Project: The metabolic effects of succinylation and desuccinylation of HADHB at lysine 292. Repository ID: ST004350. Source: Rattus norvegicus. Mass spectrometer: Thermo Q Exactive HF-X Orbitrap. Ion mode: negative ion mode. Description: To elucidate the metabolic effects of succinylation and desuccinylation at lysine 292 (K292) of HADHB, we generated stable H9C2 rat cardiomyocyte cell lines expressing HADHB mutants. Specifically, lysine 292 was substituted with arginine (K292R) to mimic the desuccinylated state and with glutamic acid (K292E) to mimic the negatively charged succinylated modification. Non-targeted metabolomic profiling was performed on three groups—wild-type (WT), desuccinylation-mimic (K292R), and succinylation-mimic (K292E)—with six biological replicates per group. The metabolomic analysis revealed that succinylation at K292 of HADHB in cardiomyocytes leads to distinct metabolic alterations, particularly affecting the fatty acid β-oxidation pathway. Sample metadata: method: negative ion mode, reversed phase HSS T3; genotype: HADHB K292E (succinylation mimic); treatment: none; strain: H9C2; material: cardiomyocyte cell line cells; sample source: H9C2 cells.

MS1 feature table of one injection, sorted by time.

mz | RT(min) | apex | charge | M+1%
188.0935 | 7.81 | 4.6e5 | - | -
368.3163 | 7.82 | 9.5e5 | - | -
341.3076 | 7.82 | 8.0e5 | - | -
790.5485 | 7.82 | 6.5e5 | - | -
375.3597 | 7.82 | 4.7e5 | - | -
322.2745 | 7.82 | 4.4e5 | - | -
89.0235 | 7.83 | 5.6e6 | 1 | 5
340.2860 | 7.83 | 2.2e6 | 1 | 14
313.2374 | 7.83 | 1.3e6 | - | -
381.3362 | 7.83 | 9.3e5 | - | -
87.0026 | 7.83 | 8.5e5 | - | -
435.0606 | 7.83 | 5.0e5 | - | -
407.2485 | 7.84 | 3.6e6 | 1 | 34
293.2478 | 7.84 | 1.4e6 | - | -
242.1761 | 7.84 | 9.7e5 | - | -
467.0320 | 7.84 | 7.7e5 | - | -
233.1535 | 7.84 | 6.6e5 | - | -
157.1222 | 7.84 | 5.0e5 | - | -
303.2319 | 7.86 | 2.7e6 | - | -
433.0396 | 7.86 | 5.2e5 | - | -
383.3532 | 7.86 | 4.8e5 | - | -
285.2250 | 7.86 | 4.2e5 | - | -
337.3112 | 7.87 | 2.9e6 | 1 | 28
313.2747 | 7.87 | 1.2e6 | - | -
354.2659 | 7.88 | 1.4e6 | - | -
396.2668 | 7.88 | 5.2e5 | - | -
145.0505 | 7.89 | 5.8e6 | - | -
390.2678 | 7.89 | 4.9e6 | - | -
131.0351 | 7.89 | 3.5e6 | - | -
309.2429 | 7.89 | 2.3e6 | - | -
269.2114 | 7.89 | 2.2e6 | 1 | 27
186.0773 | 7.89 | 1.7e6 | - | -
172.0618 | 7.89 | 1.6e6 | - | -
133.0508 | 7.89 | 1.6e6 | - | -
490.2796 | 7.89 | 1.4e6 | - | -
121.0506 | 7.89 | 1.3e6 | - | -
795.1628 | 7.89 | 1.1e6 | 1 | 56
132.0555 | 7.89 | 1.1e6 | - | -
793.1677 | 7.89 | 9.8e5 | - | -
163.0616 | 7.89 | 9.8e5 | - | -
794.1635 | 7.89 | 9.0e5 | - | -
283.1112 | 7.89 | 7.2e5 | - | -
93.0082 | 7.89 | 6.0e5 | - | -
94.0037 | 7.89 | 6.0e5 | - | -
91.0292 | 7.89 | 5.9e5 | - | -
323.2581 | 7.91 | 2.8e6 | - | -
408.2414 | 7.91 | 1.5e6 | - | -
394.1911 | 7.91 | 1.4e6 | - | -
472.3465 | 7.91 | 1.3e6 | - | -
171.0666 | 7.91 | 1.1e6 | - | -
293.2058 | 7.91 | 7.2e5 | - | -
381.2294 | 7.91 | 7.2e5 | - | -
583.0388 | 7.91 | 6.4e5 | - | -
822.5315 | 7.91 | 5.8e5 | - | -
158.0459 | 7.91 | 5.5e5 | - | -
358.2600 | 7.91 | 5.3e5 | - | -
315.2537 | 7.92 | 3.1e6 | 1 | 23
446.3309 | 7.92 | 2.2e6 | 1 | 30
355.1579 | 7.92 | 2.2e6 | - | -
771.5128 | 7.92 | 1.8e6 | - | -
721.1286 | 7.92 | 9.8e5 | - | -
369.3016 | 7.92 | 8.2e5 | - | -
721.4926 | 7.92 | 7.9e5 | - | -
442.2643 | 7.92 | 7.8e5 | - | -
237.0900 | 7.92 | 7.7e5 | - | -
393.2133 | 7.92 | 7.0e5 | - | -
356.2632 | 7.92 | 6.9e5 | - | -
475.3653 | 7.92 | 6.6e5 | - | -
367.2837 | 7.92 | 6.0e5 | - | -
329.2680 | 7.92 | 5.8e5 | - | -
843.5133 | 7.92 | 5.2e5 | - | -
112.9363 | 7.92 | 4.7e5 | - | -
269.2491 | 7.93 | 3.7e6 | 1 | 17
291.2104 | 7.93 | 2.4e6 | - | -
339.2895 | 7.93 | 2.3e6 | - | -
343.2507 | 7.93 | 2.2e6 | - | -
166.0172 | 7.93 | 2.2e6 | - | -
362.2825 | 7.93 | 8.9e5 | - | -
448.2738 | 7.93 | 7.7e5 | - | -
298.2207 | 7.93 | 7.6e5 | - | -
484.2731 | 7.93 | 7.4e5 | - | -
518.3869 | 7.93 | 7.1e5 | - | -
401.2723 | 7.93 | 6.2e5 | - | -
337.2752 | 7.94 | 2.3e6 | 1 | 29
354.3010 | 7.94 | 1.0e6 | - | -
760.5184 | 7.94 | 6.6e5 | - | -
327.2886 | 7.94 | 5.3e5 | - | -
349.2525 | 7.96 | 3.5e6 | - | -
569.5142 | 7.96 | 3.1e6 | - | -
373.2959 | 7.96 | 2.1e6 | - | -
351.2488 | 7.96 | 1.1e6 | - | -
410.2029 | 7.96 | 9.2e5 | - | -
515.3781 | 7.96 | 4.8e5 | - | -
299.0440 | 7.96 | 4.6e5 | - | -
355.2840 | 7.97 | 3.1e6 | 1 | 26
344.2432 | 7.97 | 9.5e5 | - | -
572.4841 | 7.97 | 8.1e5 | - | -
490.3574 | 7.97 | 6.1e5 | - | -
300.0262 | 7.97 | 5.5e5 | - | -
794.5001 | 7.97 | 4.7e5 | - | -
230.9861 | 7.97 | 4.2e5 | - | -
373.0439 | 7.98 | 2.6e6 | 1 | 28
319.2641 | 7.98 | 2.0e6 | - | -
371.0639 | 7.98 | 1.3e6 | - | -
301.0151 | 7.98 | 1.1e6 | - | -
723.1285 | 7.98 | 1.0e6 | - | -
447.0616 | 7.98 | 8.3e5 | - | -
722.1275 | 7.98 | 7.4e5 | - | -
413.2844 | 7.98 | 6.4e5 | - | -
298.0472 | 7.98 | 6.1e5 | - | -
431.0337 | 7.98 | 5.7e5 | - | -
396.2666 | 7.98 | 5.4e5 | - | -
341.3063 | 7.98 | 5.3e5 | - | -
317.2250 | 7.99 | 3.3e6 | 1 | 23
378.2130 | 7.99 | 1.5e6 | - | -
492.3006 | 7.99 | 6.1e5 | - | -
324.2368 | 7.99 | 5.4e5 | - | -
351.1859 | 8.02 | 3.6e6 | 1 | 29
327.2535 | 8.02 | 2.8e6 | - | -
341.2700 | 8.02 | 1.5e6 | - | -
386.2724 | 8.03 | 1.3e6 | - | -
375.2672 | 8.03 | 9.5e5 | - | -
306.2515 | 8.03 | 4.5e5 | - | -
133.0507 | 8.05 | 4.4e6 | - | -
172.0618 | 8.05 | 4.2e6 | - | -
171.0666 | 8.05 | 4.2e6 | - | -
120.0557 | 8.05 | 4.0e6 | - | -
118.0397 | 8.05 | 4.0e6 | - | -
132.0555 | 8.05 | 3.7e6 | - | -
186.0772 | 8.05 | 3.7e6 | - | -
213.0888 | 8.05 | 3.0e6 | - | -
159.0667 | 8.05 | 2.9e6 | - | -
147.0666 | 8.05 | 2.7e6 | - | -
121.0506 | 8.05 | 2.7e6 | - | -
92.0242 | 8.05 | 2.6e6 | - | -
198.0781 | 8.05 | 2.3e6 | - | -
225.0886 | 8.05 | 2.1e6 | - | -
205.0727 | 8.05 | 2.0e6 | - | -
134.0348 | 8.05 | 2.0e6 | - | -
109.0396 | 8.05 | 2.0e6 | - | -
184.0621 | 8.05 | 1.9e6 | - | -
210.0775 | 8.05 | 1.7e6 | - | -
163.0616 | 8.05 | 1.6e6 | - | -
211.0730 | 8.05 | 1.4e6 | - | -
158.0458 | 8.05 | 1.3e6 | - | -
237.0895 | 8.05 | 1.3e6 | - | -
124.0505 | 8.05 | 1.3e6 | - | -
169.0512 | 8.05 | 1.2e6 | - | -
173.0824 | 8.05 | 1.2e6 | - | -
239.1047 | 8.05 | 1.1e6 | - | -
196.0618 | 8.05 | 1.1e6 | - | -
144.0558 | 8.05 | 1.1e6 | - | -
200.0934 | 8.05 | 1.1e6 | - | -
155.0351 | 8.05 | 1.1e6 | - | -
173.0460 | 8.05 | 1.0e6 | - | -
161.0824 | 8.05 | 9.7e5 | - | -
146.0712 | 8.05 | 8.8e5 | - | -
399.3109 | 8.05 | 6.6e5 | - | -
187.0620 | 8.05 | 6.3e5 | - | -
174.0775 | 8.05 | 6.1e5 | - | -
150.0296 | 8.05 | 4.3e5 | - | -
89.0234 | 8.06 | 3.6e6 | - | -
511.4721 | 8.06 | 3.0e6 | 1 | 43
129.0546 | 8.06 | 7.5e5 | - | -
583.0389 | 8.06 | 5.0e5 | - | -
363.3263 | 8.06 | 4.5e5 | - | -
253.2171 | 8.06 | 4.2e5 | - | -
87.0078 | 8.07 | 1.6e6 | - | -
339.2895 | 8.07 | 1.5e6 | - | -
436.2017 | 8.07 | 1.2e6 | - | -
255.2649 | 8.07 | 1.1e6 | - | -
301.2376 | 8.07 | 9.9e5 | - | -
255.2561 | 8.07 | 7.8e5 | - | -
183.0040 | 8.07 | 7.6e5 | - | -
432.2772 | 8.07 | 5.3e5 | - | -
613.5440 | 8.08 | 4.7e6 | 1 | 39
639.5571 | 8.08 | 2.5e6 | 1 | 48
383.3158 | 8.08 | 5.0e5 | - | -
307.2649 | 8.10 | 3.9e6 | 1 | 26
283.2647 | 8.10 | 1.5e6 | - | -
293.2479 | 8.10 | 8.3e5 | - | -
353.2688 | 8.10 | 5.9e5 | - | -
133.0507 | 8.11 | 3.2e6 | - | -
172.0618 | 8.11 | 2.6e6 | - | -
400.2893 | 8.11 | 2.0e6 | 1 | 20
116.0242 | 8.11 | 1.8e6 | - | -
122.0349 | 8.11 | 1.2e6 | - | -
108.0193 | 8.11 | 1.1e6 | - | -
472.3467 | 8.11 | 9.8e5 | - | -
104.0244 | 8.11 | 8.0e5 | - | -
108.0386 | 8.11 | 7.9e5 | - | -
105.0446 | 8.11 | 7.1e5 | - | -
447.3345 | 8.11 | 5.7e5 | - | -
132.0192 | 8.11 | 4.5e5 | - | -
119.0336 | 8.13 | 4.8e6 | - | -
101.0232 | 8.13 | 7.5e5 | - | -
94.0036 | 8.13 | 6.5e5 | - | -
743.4846 | 8.13 | 4.6e5 | - | -
771.5226 | 8.15 | 2.4e6 | - | -
420.2239 | 8.15 | 1.6e6 | 1 | 32
766.5410 | 8.16 | 1.8e6 | - | -
464.3132 | 8.16 | 1.7e6 | - | -
820.5210 | 8.16 | 1.5e6 | - | -
821.5323 | 8.16 | 1.5e6 | - | -
817.5025 | 8.16 | 6.8e5 | 1 | 83
798.5303 | 8.16 | 5.4e5 | - | -
400.2511 | 8.16 | 4.6e5 | - | -
460.3436 | 8.16 | 4.1e5 | - | -
795.5123 | 8.17 | 2.0e6 | - | -
421.3683 | 8.17 | 1.3e6 | 1 | 26
418.2792 | 8.17 | 5.5e5 | - | -
702.5364 | 8.17 | 5.2e5 | - | -
188.0570 | 8.17 | 4.6e5 | - | -
791.4796 | 8.17 | 4.3e5 | - | -
130.0400 | 8.19 | 3.4e6 | - | -
118.0397 | 8.19 | 2.7e6 | - | -
90.0085 | 8.19 | 2.7e6 | - | -
186.0772 | 8.19 | 2.1e6 | - | -
795.5219 | 8.19 | 1.6e6 | - | -
135.0299 | 8.19 | 1.2e6 | - | -
175.0612 | 8.19 | 5.4e5 | - | -
157.0512 | 8.20 | 3.2e6 | - | -
213.0888 | 8.20 | 1.9e6 | - | -
171.0667 | 8.20 | 1.7e6 | - | -
183.0665 | 8.20 | 5.7e5 | - | -
227.1051 | 8.20 | 4.3e5 | - | -
788.5234 | 8.21 | 6.2e5 | 1 | 65
762.5149 | 8.21 | 5.8e5 | - | -
843.5133 | 8.21 | 5.0e5 | - | -
356.2634 | 8.22 | 4.7e6 | 1 | 25
119.0337 | 8.22 | 4.1e6 | - | -
84.0081 | 8.22 | 3.5e6 | - | -
760.5298 | 8.22 | 8.4e5 | - | -
794.4995 | 8.22 | 5.8e5 | - | -
791.5513 | 8.22 | 4.7e5 | - | -
371.2598 | 8.22 | 4.6e5 | - | -
279.2693 | 8.22 | 4.3e5 | - | -
774.5455 | 8.24 | 4.4e6 | - | -
613.5416 | 8.24 | 1.6e6 | - | -
764.5164 | 8.24 | 1.3e6 | - | -
752.5567 | 8.24 | 1.2e6 | 1 | 35
595.1561 | 8.24 | 9.0e5 | - | -
768.5534 | 8.24 | 7.5e5 | - | -
792.5569 | 8.24 | 6.5e5 | - | -
698.5157 | 8.24 | 5.8e5 | - | -
765.5294 | 8.24 | 5.6e5 | - | -
740.5228 | 8.24 | 4.1e5 | - | -
720.4953 | 8.25 | 3.3e6 | 1 | 49
700.5300 | 8.25 | 2.0e6 | 1 | 43
776.5575 | 8.25 | 2.0e6 | 1 | 46
766.5332 | 8.25 | 1.9e6 | - | -
742.5390 | 8.25 | 1.8e6 | 1 | 46
726.5445 | 8.25 | 1.3e6 | 1 | 47
790.5364 | 8.25 | 1.2e6 | - | -
716.5248 | 8.25 | 1.1e6 | 1 | 45
736.5292 | 8.25 | 1.1e6 | - | -
738.4998 | 8.25 | 6.3e5 | - | -
384.2946 | 8.25 | 6.1e5 | - | -
734.5132 | 8.25 | 5.8e5 | 1 | 54
344.2421 | 8.25 | 4.8e5 | - | -
335.2261 | 8.25 | 4.8e5 | - | -
307.2998 | 8.26 | 3.5e6 | 1 | 28
639.5571 | 8.26 | 2.3e6 | 1 | 46
339.2889 | 8.26 | 1.1e6 | - | -
283.2533 | 8.26 | 9.5e5 | - | -
744.5545 | 8.26 | 7.4e5 | - | -
372.2756 | 8.27 | 2.2e6 | - | -
627.5581 | 8.27 | 2.0e6 | 1 | 45
387.2675 | 8.27 | 5.3e5 | - | -
509.4571 | 8.29 | 8.5e5 | 1 | 43
271.2544 | 8.29 | 7.6e5 | - | -
119.0337 | 8.30 | 4.9e6 | - | -
84.0080 | 8.30 | 3.6e6 | - | -
199.0725 | 8.30 | 6.2e5 | - | -
214.0725 | 8.30 | 4.8e5 | - | -
333.2802 | 8.31 | 2.0e6 | 1 | 28
341.3067 | 8.31 | 6.0e5 | - | -
252.1004 | 8.33 | 8.9e5 | - | -
169.0511 | 8.33 | 7.6e5 | - | -
200.0935 | 8.33 | 7.0e5 | - | -
239.1047 | 8.33 | 6.3e5 | - | -
174.0775 | 8.33 | 6.3e5 | - | -
148.0616 | 8.33 | 6.1e5 | - | -
212.0941 | 8.33 | 5.9e5 | - | -
185.0826 | 8.33 | 5.7e5 | - | -
160.0623 | 8.33 | 5.5e5 | - | -
223.0730 | 8.33 | 5.3e5 | - | -
156.0556 | 8.33 | 4.5e5 | - | -
264.0998 | 8.33 | 4.5e5 | - | -
188.0568 | 8.33 | 4.2e5 | - | -
130.0400 | 8.34 | 5.4e6 | - | -
157.0512 | 8.34 | 4.1e6 | 1 | 10
133.0508 | 8.34 | 3.8e6 | - | -
172.0619 | 8.34 | 3.6e6 | - | -
90.0086 | 8.34 | 3.3e6 | - | -
120.0558 | 8.34 | 3.1e6 | - | -
118.0398 | 8.34 | 3.0e6 | - | -
171.0667 | 8.34 | 2.8e6 | - | -
92.0242 | 8.34 | 2.4e6 | - | -
213.0888 | 8.34 | 2.4e6 | - | -
132.0554 | 8.34 | 2.2e6 | - | -
147.0667 | 8.34 | 2.1e6 | - | -
134.0348 | 8.34 | 2.0e6 | - | -
159.0668 | 8.34 | 2.0e6 | - | -
121.0506 | 8.34 | 1.9e6 | - | -
703.2251 | 8.34 | 1.8e6 | 1 | 54
205.0727 | 8.34 | 1.7e6 | - | -
198.0781 | 8.34 | 1.7e6 | - | -
116.0241 | 8.34 | 1.7e6 | - | -
225.0887 | 8.34 | 1.5e6 | - | -
109.0396 | 8.34 | 1.5e6 | - | -
184.0623 | 8.34 | 1.4e6 | - | -
91.0292 | 8.34 | 1.4e6 | - | -
727.2687 | 8.34 | 9.6e5 | 1 | 43
135.0300 | 8.34 | 9.6e5 | - | -
196.0618 | 8.34 | 9.1e5 | - | -
89.0135 | 8.34 | 8.2e5 | - | -
143.0350 | 8.34 | 8.0e5 | - | -
161.0455 | 8.34 | 5.7e5 | - | -
187.0614 | 8.34 | 5.0e5 | - | -
427.2983 | 8.35 | 2.5e6 | 1 | 24
370.2785 | 8.35 | 1.6e6 | - | -
353.3048 | 8.35 | 5.4e5 | - | -
774.5455 | 8.36 | 3.7e6 | - | -
338.2510 | 8.36 | 2.2e6 | 1 | 32
425.2020 | 8.36 | 2.1e6 | 1 | 44
422.2234 | 8.36 | 1.8e6 | 1 | 24
307.2649 | 8.36 | 1.5e6 | 1 | 21
147.0838 | 8.36 | 1.4e6 | - | -
570.4671 | 8.36 | 1.4e6 | 1 | 31
384.2581 | 8.36 | 1.0e6 | - | -
600.5152 | 8.36 | 9.9e5 | - | -
84.0082 | 8.39 | 3.6e6 | - | -
124.0505 | 8.39 | 2.0e6 | - | -
173.0823 | 8.39 | 8.2e5 | - | -
359.2967 | 8.40 | 1.1e6 | - | -
300.2357 | 8.41 | 7.8e5 | - | -
430.3299 | 8.41 | 5.0e5 | - | -
599.0722 | 8.41 | 4.9e5 | 1 | 54
353.3436 | 8.41 | 4.5e5 | - | -
489.2776 | 8.43 | 5.3e6 | 1 | 29
365.3042 | 8.43 | 1.1e6 | 1 | 32
87.0025 | 8.43 | 4.8e5 | - | -
91.0205 | 8.44 | 3.5e6 | - | -
93.0082 | 8.44 | 1.7e6 | - | -
310.2760 | 8.44 | 4.6e5 | - | -
321.2799 | 8.45 | 5.4e5 | - | -
297.0469 | 8.47 | 4.2e6 | 1 | 26
315.0741 | 8.47 | 3.5e6 | 1 | 18
149.0087 | 8.47 | 3.0e6 | - | -
93.0001 | 8.47 | 2.7e6 | - | -
645.1318 | 8.47 | 1.6e6 | 1 | 48
166.0393 | 8.47 | 1.4e6 | - | -
167.0367 | 8.47 | 1.2e6 | - | -
224.0279 | 8.47 | 1.2e6 | - | -
170.0467 | 8.47 | 8.8e5 | - | -
156.0555 | 8.47 | 7.3e5 | - | -
225.0619 | 8.47 | 6.8e5 | - | -
278.1155 | 8.47 | 5.3e5 | - | -
224.0933 | 8.47 | 4.4e5 | - | -
118.0397 | 8.48 | 5.9e6 | - | -
90.0085 | 8.48 | 5.4e6 | - | -
186.0772 | 8.48 | 5.3e6 | - | -
132.0555 | 8.48 | 5.1e6 | - | -
92.0242 | 8.48 | 5.1e6 | - | -
147.0666 | 8.48 | 4.7e6 | - | -
171.0666 | 8.48 | 4.5e6 | 1 | 12
159.0667 | 8.48 | 3.7e6 | - | -
121.0505 | 8.48 | 3.6e6 | - | -
116.0241 | 8.48 | 3.6e6 | - | -
134.0348 | 8.48 | 3.5e6 | - | -
91.0292 | 8.48 | 3.5e6 | - | -
213.0887 | 8.48 | 3.3e6 | - | -
124.0505 | 8.48 | 3.2e6 | - | -
198.0782 | 8.48 | 2.7e6 | - | -
205.0727 | 8.48 | 2.7e6 | - | -
225.0885 | 8.48 | 2.6e6 | - | -
184.0622 | 8.48 | 2.4e6 | - | -
158.0461 | 8.48 | 2.3e6 | - | -
163.0616 | 8.48 | 2.1e6 | - | -
122.0351 | 8.48 | 1.9e6 | - | -
143.0350 | 8.48 | 1.8e6 | - | -
161.0824 | 8.48 | 1.6e6 | - | -
108.0193 | 8.48 | 1.6e6 | - | -
105.0447 | 8.48 | 1.6e6 | - | -
188.0935 | 8.48 | 1.5e6 | - | -
252.1003 | 8.48 | 1.5e6 | - | -
155.0350 | 8.48 | 1.4e6 | - | -
237.0895 | 8.48 | 1.4e6 | - | -
144.0560 | 8.48 | 1.4e6 | - | -
210.0775 | 8.48 | 1.3e6 | - | -
148.0508 | 8.48 | 1.3e6 | - | -
200.0926 | 8.48 | 1.3e6 | - | -
211.0724 | 8.48 | 1.3e6 | - | -
169.0513 | 8.48 | 1.3e6 | - | -
146.0714 | 8.48 | 1.2e6 | - | -
196.0617 | 8.48 | 1.2e6 | - | -
173.0825 | 8.48 | 1.2e6 | - | -
149.0460 | 8.48 | 1.1e6 | - | -
120.0192 | 8.48 | 1.0e6 | - | -
